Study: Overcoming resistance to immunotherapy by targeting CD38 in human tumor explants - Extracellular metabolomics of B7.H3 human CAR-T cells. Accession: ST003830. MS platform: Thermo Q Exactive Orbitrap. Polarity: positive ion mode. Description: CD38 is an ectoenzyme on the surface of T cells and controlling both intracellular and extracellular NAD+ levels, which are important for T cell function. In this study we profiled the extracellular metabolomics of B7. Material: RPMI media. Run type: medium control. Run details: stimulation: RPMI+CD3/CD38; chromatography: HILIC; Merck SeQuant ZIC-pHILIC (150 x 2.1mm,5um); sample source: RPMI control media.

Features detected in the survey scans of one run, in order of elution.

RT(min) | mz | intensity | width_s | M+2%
17.63 | 531.833 | 1.0e6 | 21 | -
17.63 | 655.832 | 9.7e5 | 26 | -
17.63 | 426.869 | 8.2e5 | 26 | -
17.63 | 887.269 | 5.5e5 | 14 | -
17.63 | 918.267 | 4.1e5 | 8 | -
17.63 | 275.030 | 3.4e5 | 29 | -
17.63 | 79.646 | 2.8e5 | 23 | -
17.63 | 425.199 | 2.7e5 | 16 | -
17.65 | 128.914 | 1.9e6 | 25 | -
17.65 | 853.794 | 1.8e6 | 16 | -
17.65 | 677.814 | 1.2e6 | 23 | -
17.65 | 539.847 | 7.0e5 | 27 | -
17.65 | 897.758 | 6.8e5 | 19 | -
17.65 | 762.765 | 6.5e5 | 23 | -
17.65 | 594.833 | 6.5e5 | 8 | -
17.65 | 824.800 | 5.5e5 | 6 | -
17.65 | 634.850 | 4.6e5 | 26 | -
17.65 | 235.012 | 3.7e5 | 25 | -
17.65 | 722.779 | 3.3e5 | 8 | -
17.65 | 302.905 | 3.3e5 | 13 | -
17.65 | 743.760 | 3.0e5 | 16 | -
17.67 | 968.777 | 2.3e6 | 26 | -
17.67 | 833.786 | 2.0e6 | 19 | -
17.67 | 696.821 | 1.7e6 | 18 | -
17.67 | 274.926 | 1.3e6 | 21 | -
17.67 | 466.842 | 1.1e6 | 19 | -
17.67 | 990.758 | 9.7e5 | 25 | -
17.67 | 519.839 | 9.6e5 | 16 | -
17.67 | 711.757 | 8.4e5 | 17 | -
17.67 | 812.304 | 8.3e5 | 17 | -
17.67 | 170.950 | 8.1e5 | 32 | -
17.67 | 340.865 | 7.0e5 | 29 | -
17.67 | 527.887 | 6.2e5 | 31 | -
17.67 | 292.876 | 5.4e5 | 25 | -
17.67 | 865.286 | 3.9e5 | 24 | -
17.67 | 274.790 | 3.6e5 | 29 | -
17.67 | 72.758 | 3.4e5 | 29 | -
17.67 | 70.753 | 3.2e5 | 23 | -
17.67 | 907.277 | 3.0e5 | 26 | -
17.68 | 234.905 | 1.9e6 | 32 | -
17.68 | 932.704 | 1.3e6 | 17 | -
17.68 | 739.815 | 1.3e6 | 18 | -
17.68 | 612.838 | 1.2e6 | 16 | -
17.68 | 674.838 | 9.4e5 | 14 | -
17.68 | 801.815 | 8.6e5 | 21 | -
17.68 | 128.937 | 8.4e5 | 9 | -
17.68 | 601.847 | 8.3e5 | 16 | -
17.68 | 572.806 | 7.1e5 | 22 | -
17.68 | 862.811 | 6.9e5 | 19 | -
17.68 | 128.944 | 6.9e5 | 29 | -
17.68 | 106.972 | 6.5e5 | 26 | -
17.68 | 845.777 | 5.6e5 | 10 | -
17.68 | 677.312 | 5.4e5 | 16 | -
17.68 | 435.855 | 5.0e5 | 18 | -
17.68 | 979.766 | 5.0e5 | 10 | -
17.68 | 803.286 | 4.5e5 | 13 | -
17.68 | 235.015 | 4.1e5 | 32 | -
17.68 | 686.331 | 4.1e5 | 13 | -
17.68 | 75.199 | 3.5e5 | 25 | -
17.68 | 837.727 | 3.3e5 | 18 | -
17.68 | 695.851 | 3.2e5 | 24 | -
17.68 | 70.316 | 3.1e5 | 25 | -
17.70 | 685.829 | 1.8e6 | 14 | -
17.70 | 169.950 | 1.2e6 | 31 | -
17.70 | 625.787 | 1.2e6 | 18 | -
17.70 | 603.820 | 9.4e5 | 18 | -
17.70 | 758.820 | 8.8e5 | 22 | -
17.70 | 660.779 | 5.6e5 | 23 | -
17.70 | 946.793 | 5.2e5 | 29 | -
17.70 | 104.008 | 4.9e5 | 26 | -
17.70 | 939.749 | 4.4e5 | 24 | -
17.70 | 784.738 | 4.2e5 | 23 | -
17.70 | 697.322 | 3.8e5 | 18 | -
17.70 | 854.294 | 3.6e5 | 22 | -
17.70 | 413.266 | 3.4e5 | 38 | -
17.70 | 80.085 | 2.6e5 | 19 | -
17.72 | 718.802 | 2.2e6 | 16 | -
17.72 | 780.803 | 2.1e6 | 19 | -
17.72 | 875.776 | 2.1e6 | 17 | -
17.72 | 791.793 | 2.0e6 | 16 | -
17.72 | 665.821 | 2.0e6 | 17 | -
17.72 | 769.812 | 1.8e6 | 18 | -
17.72 | 802.784 | 1.5e6 | 22 | -
17.72 | 687.802 | 1.4e6 | 16 | -
17.72 | 740.785 | 1.3e6 | 11 | -
17.72 | 541.820 | 1.1e6 | 25 | -
17.72 | 645.811 | 9.7e5 | 15 | -
17.72 | 751.774 | 9.2e5 | 19 | -
17.72 | 102.974 | 8.1e5 | 25 | -
17.72 | 834.287 | 7.6e5 | 14 | -
17.72 | 667.793 | 7.6e5 | 16 | -
17.72 | 442.901 | 4.8e5 | 32 | -
17.72 | 442.875 | 4.4e5 | 8 | -
17.72 | 728.322 | 4.3e5 | 21 | -
17.72 | 655.331 | 4.2e5 | 19 | -
17.72 | 815.747 | 4.2e5 | 15 | -
17.72 | 814.277 | 4.1e5 | 11 | -
17.72 | 72.757 | 3.7e5 | 23 | -
17.72 | 77.642 | 3.6e5 | 18 | -
17.72 | 142.967 | 3.5e5 | 32 | -
17.72 | 86.973 | 3.4e5 | 19 | -
17.72 | 817.722 | 3.2e5 | 22 | -
17.72 | 86.974 | 2.9e5 | 19 | -
17.72 | 91.736 | 2.7e5 | 26 | -
17.74 | 844.776 | 3.0e6 | 21 | -
17.74 | 928.759 | 2.5e6 | 23 | -
17.74 | 778.830 | 2.2e6 | 26 | -
17.74 | 610.865 | 2.0e6 | 27 | -
17.74 | 749.802 | 2.0e6 | 18 | -
17.74 | 464.859 | 1.7e6 | 23 | -
17.74 | 623.829 | 1.5e6 | 18 | -
17.74 | 771.785 | 1.5e6 | 15 | -
17.74 | 886.765 | 1.4e6 | 14 | -
17.74 | 729.794 | 1.4e6 | 18 | -
17.74 | 581.838 | 1.4e6 | 15 | -
17.74 | 656.802 | 1.3e6 | 7 | -
17.74 | 499.829 | 1.3e6 | 13 | -
17.74 | 643.838 | 1.3e6 | 9 | -
17.74 | 917.768 | 1.2e6 | 15 | -
17.74 | 848.720 | 1.0e6 | 11 | -
17.74 | 709.784 | 9.2e5 | 13 | -
17.74 | 594.805 | 9.1e5 | 13 | -
17.74 | 948.766 | 8.8e5 | 17 | -
17.74 | 866.727 | 7.7e5 | 27 | -
17.74 | 842.802 | 7.7e5 | 17 | -
17.74 | 656.833 | 6.8e5 | 16 | -
17.74 | 781.304 | 6.6e5 | 23 | -
17.74 | 959.757 | 6.5e5 | 19 | -
17.74 | 739.313 | 6.5e5 | 15 | -
17.74 | 731.754 | 6.4e5 | 16 | -
17.74 | 532.833 | 6.0e5 | 25 | -
17.74 | 926.785 | 5.4e5 | 11 | -
17.74 | 889.745 | 4.8e5 | 23 | -
17.74 | 730.295 | 4.0e5 | 8 | -
17.74 | 77.643 | 3.9e5 | 16 | -
17.74 | 550.870 | 3.9e5 | 23 | -
17.74 | 381.904 | 3.6e5 | 25 | -
17.74 | 332.869 | 3.5e5 | 16 | -
17.74 | 896.285 | 3.5e5 | 22 | -
17.74 | 73.196 | 3.4e5 | 26 | -
17.74 | 79.647 | 3.4e5 | 23 | -
17.74 | 969.779 | 3.3e5 | 25 | -
17.74 | 82.089 | 2.7e5 | 17 | -
17.76 | 694.848 | 2.5e6 | 27 | -
17.76 | 864.785 | 1.9e6 | 19 | -
17.76 | 727.821 | 1.9e6 | 19 | -
17.76 | 105.042 | 1.8e6 | 26 | -
17.76 | 895.785 | 1.3e6 | 17 | -
17.76 | 813.775 | 1.3e6 | 16 | -
17.76 | 954.685 | 1.1e6 | 23 | -
17.76 | 950.739 | 1.1e6 | 24 | -
17.76 | 292.921 | 8.6e5 | 19 | -
17.76 | 583.811 | 7.2e5 | 17 | -
17.76 | 876.277 | 6.6e5 | 11 | -
17.76 | 823.295 | 6.4e5 | 17 | -
17.76 | 84.964 | 4.4e5 | 24 | -
17.76 | 700.768 | 4.1e5 | 22 | -
17.76 | 976.666 | 3.9e5 | 19 | -
17.76 | 75.201 | 3.6e5 | 25 | -
17.76 | 528.888 | 3.0e5 | 21 | -
17.76 | 226.905 | 2.9e5 | 18 | -
17.78 | 605.793 | 1.1e6 | 22 | -
17.78 | 910.723 | 1.1e6 | 21 | -
17.78 | 783.778 | 8.1e5 | 15 | -
17.78 | 678.771 | 5.7e5 | 24 | -
17.78 | 297.922 | 5.0e5 | 30 | -
17.78 | 678.815 | 4.8e5 | 29 | -
17.78 | 497.856 | 4.3e5 | 11 | -
17.78 | 360.896 | 4.2e5 | 11 | -
17.78 | 908.783 | 3.8e5 | 16 | -
17.78 | 423.880 | 3.8e5 | 27 | -
17.78 | 73.196 | 3.2e5 | 23 | -
17.80 | 342.886 | 2.7e6 | 30 | -
17.80 | 382.879 | 2.0e6 | 30 | -
17.80 | 234.908 | 1.6e6 | 30 | -
17.80 | 866.758 | 1.3e6 | 21 | -
17.80 | 634.820 | 1.2e6 | 18 | -
17.80 | 855.766 | 1.0e6 | 17 | -
17.80 | 659.778 | 9.9e5 | 24 | -
17.80 | 550.839 | 9.8e5 | 19 | -
17.80 | 793.767 | 9.4e5 | 9 | -
17.80 | 870.702 | 9.2e5 | 21 | -
17.80 | 526.832 | 8.1e5 | 29 | -
17.80 | 824.766 | 7.0e5 | 21 | -
17.80 | 234.902 | 7.0e5 | 32 | -
17.80 | 937.776 | 7.0e5 | 26 | -
17.80 | 770.313 | 6.0e5 | 17 | -
17.80 | 888.740 | 6.0e5 | 5 | -
17.80 | 700.797 | 5.7e5 | 22 | -
17.80 | 835.758 | 4.9e5 | 23 | -
17.80 | 248.931 | 4.8e5 | 29 | -
17.80 | 708.313 | 4.6e5 | 10 | -
17.80 | 908.746 | 4.5e5 | 13 | -
17.80 | 466.888 | 4.0e5 | 25 | -
17.80 | 70.754 | 3.9e5 | 26 | -
17.80 | 186.957 | 3.8e5 | 27 | -
17.80 | 340.854 | 3.8e5 | 19 | -
17.80 | 209.973 | 3.4e5 | 34 | -
17.82 | 425.868 | 1.6e6 | 27 | -
17.82 | 561.829 | 1.2e6 | 21 | -
